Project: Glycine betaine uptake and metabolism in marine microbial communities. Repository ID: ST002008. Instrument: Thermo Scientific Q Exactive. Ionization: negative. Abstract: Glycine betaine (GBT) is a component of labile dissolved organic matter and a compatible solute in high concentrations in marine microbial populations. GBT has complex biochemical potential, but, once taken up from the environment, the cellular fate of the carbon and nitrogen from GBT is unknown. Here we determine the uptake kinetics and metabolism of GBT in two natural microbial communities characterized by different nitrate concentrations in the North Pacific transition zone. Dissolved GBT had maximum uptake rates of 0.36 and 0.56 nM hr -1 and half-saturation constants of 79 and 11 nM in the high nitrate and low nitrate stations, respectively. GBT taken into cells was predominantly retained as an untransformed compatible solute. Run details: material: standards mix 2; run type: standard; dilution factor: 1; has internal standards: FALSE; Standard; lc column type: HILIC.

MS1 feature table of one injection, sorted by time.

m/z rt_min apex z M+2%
227.2014 7.88 1.1e5 - -
141.0548 7.91 1.4e5 - -
428.0858 7.91 1.0e5 - -
289.0557 7.92 2.6e5 - -
95.0239 7.92 1.8e5 - -
130.0400 7.92 1.5e5 - -
273.0983 7.92 9.9e4 - -
406.1039 7.94 4.4e5 - -
268.0704 7.94 1.4e5 - -
277.0535 7.95 4.2e5 - -
171.0666 7.95 2.2e5 - -
133.0509 7.95 2.1e5 - -
157.0511 7.95 1.6e5 - -
114.9351 7.97 3.9e5 - -
79.9561 7.97 3.2e5 - -
164.0345 7.97 3.1e5 - -
185.0449 7.97 1.6e5 - -
276.0660 7.97 1.5e5 - -
299.0355 7.98 3.9e5 - -
239.1398 7.98 1.3e5 - -
111.0189 7.98 1.1e5 - -
65.0133 8.00 5.4e5 - -
68.0130 8.00 2.9e5 - -
159.0666 8.00 2.3e5 - -
131.0353 8.00 2.3e5 - -
124.0505 8.00 1.9e5 - -
147.0666 8.00 1.9e5 - -
186.0779 8.00 1.6e5 - -
118.0400 8.00 1.3e5 - -
175.0617 8.00 1.2e5 - -
121.0508 8.03 2.5e5 - -
87.0188 8.04 1.3e5 - -
128.0343 8.06 1.2e5 - -
60.8695 8.07 5.5e5 - -
146.0238 8.07 1.1e5 - -
227.2015 8.07 7.6e4 - -
227.8736 8.09 2.0e5 - -
239.1399 8.10 1.4e5 - -
227.8770 8.13 1.3e5 - -
151.0252 8.15 2.9e5 - -
